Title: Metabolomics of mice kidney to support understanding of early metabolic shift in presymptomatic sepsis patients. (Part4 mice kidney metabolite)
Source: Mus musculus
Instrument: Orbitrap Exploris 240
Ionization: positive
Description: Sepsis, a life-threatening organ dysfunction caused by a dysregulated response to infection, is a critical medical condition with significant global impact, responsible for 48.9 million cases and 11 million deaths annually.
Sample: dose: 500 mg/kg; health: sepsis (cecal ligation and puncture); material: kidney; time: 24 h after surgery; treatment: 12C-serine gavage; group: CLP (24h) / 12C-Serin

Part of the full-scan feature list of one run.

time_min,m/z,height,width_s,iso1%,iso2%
0.28,132.958,1.8e6,9,2,-
0.30,117.959,2.4e6,38,1,9
0.91,129.138,5.5e6,2,7,-
0.92,203.223,5.0e7,3,10,-
0.96,146.165,1.1e7,3,7,-
1.07,130.086,3.8e6,5,6,-
1.08,147.113,8.7e6,4,6,-
1.08,207.051,5.5e6,3,-,-
1.08,169.095,4.1e6,3,-,-
1.08,191.077,3.2e6,3,-,-
1.08,90.977,2.1e6,2,-,-
1.09,196.878,6.0e6,3,-,-
1.09,180.904,5.6e6,3,-,-
1.09,258.899,4.1e6,2,-,-
1.09,223.025,3.9e6,3,-,-
1.09,212.852,3.0e6,3,-,-
1.09,164.930,2.3e6,3,-,-
1.09,190.912,2.3e6,2,-,-
1.09,185.069,1.8e6,3,-,-
1.11,203.053,1.4e7,2,6,-
1.11,219.026,1.2e7,3,-,-
1.11,205.155,4.6e6,3,9,-
1.11,285.121,1.9e6,2,-,-
1.13,106.050,6.4e6,3,3,-
1.13,198.097,6.2e6,3,7,-
1.13,309.166,2.5e6,3,13,-
1.13,412.113,2.4e6,3,-,-
1.13,76.039,2.3e6,3,-,-
1.13,218.150,2.2e6,3,-,-
1.14,126.022,4.7e7,3,2,5
1.14,156.077,3.8e7,3,6,-
1.14,170.092,8.6e6,3,7,-
1.14,189.160,7.8e6,3,9,-
1.14,251.037,3.5e6,3,-,-
1.14,134.045,3.1e6,3,4,-
1.14,148.004,2.7e6,3,-,-
1.14,133.061,2.2e6,3,-,-
1.15,184.073,1.0e8,3,5,1
1.15,110.071,7.6e6,3,8,-
1.15,113.000,6.9e6,3,-,-
1.16,90.055,4.9e6,3,-,-
1.17,272.089,5.5e6,3,9,-
1.18,148.097,2.6e6,2,6,-
1.18,130.086,2.5e6,3,-,-
1.19,147.076,6.6e6,3,6,-
1.19,227.114,3.0e6,3,9,-
1.20,121.105,1.2e7,3,1,-
1.20,74.060,2.5e6,3,-,-
1.21,120.102,2.1e8,3,4,-
1.21,175.119,7.7e7,3,6,-
1.21,102.091,2.2e7,3,6,-
1.21,432.222,3.0e6,2,-,-
1.22,258.110,6.4e7,3,9,1
1.22,130.050,6.5e6,3,4,-
1.22,192.123,6.4e6,3,9,-
1.23,148.060,2.0e7,3,5,-
1.23,170.092,5.8e6,3,8,-
1.23,198.124,4.9e6,3,10,-
1.23,132.102,3.4e6,5,7,-
1.23,264.108,3.4e6,3,-,-
1.23,157.170,2.2e6,3,11,-
1.23,198.097,2.2e6,4,9,-
1.26,262.151,2.0e6,3,-,-
1.26,118.086,2.0e6,3,-,-
1.27,104.102,3.1e6,3,-,-
1.28,105.110,2.5e7,3,2,-
1.28,104.103,3.3e6,3,-,-
1.28,104.111,3.2e6,3,-,-
1.28,207.207,2.4e6,2,-,-
1.29,221.186,2.6e7,3,10,-
1.29,235.165,2.1e6,3,13,-
1.30,118.086,7.6e7,4,5,-
1.30,104.110,3.4e6,5,-,-
1.32,246.156,1.1e7,3,8,-
1.32,173.042,6.3e6,3,-,-
1.33,198.089,6.6e7,3,6,1
1.33,132.102,5.0e6,3,7,-
1.33,168.087,2.6e6,3,6,-
1.33,204.087,2.2e6,3,-,-
1.35,187.037,3.2e7,3,4,1
1.35,113.000,2.8e7,3,1,1
1.35,613.015,4.2e6,3,-,-
1.35,373.066,3.3e6,3,-,-
1.35,209.019,3.2e6,3,-,-
1.35,218.113,3.2e6,3,-,-
1.35,177.087,1.7e6,3,-,-
1.36,246.181,8.7e6,3,11,-
1.36,262.140,2.4e6,3,9,-
1.36,105.110,2.3e6,3,-,-
1.37,104.071,1.5e7,3,5,-
1.37,87.044,8.0e6,3,5,-
1.37,86.060,4.4e6,2,-,-
1.39,171.169,3.4e8,3,7,-
1.39,170.163,4.1e6,3,-,-
1.40,162.112,2.6e8,3,8,1
1.40,103.039,6.7e6,3,5,-
1.40,202.078,2.4e6,4,-,-
1.41,188.176,2.7e6,3,-,-
1.44,76.076,9.0e6,4,3,-
1.45,114.091,2.8e6,3,6,-
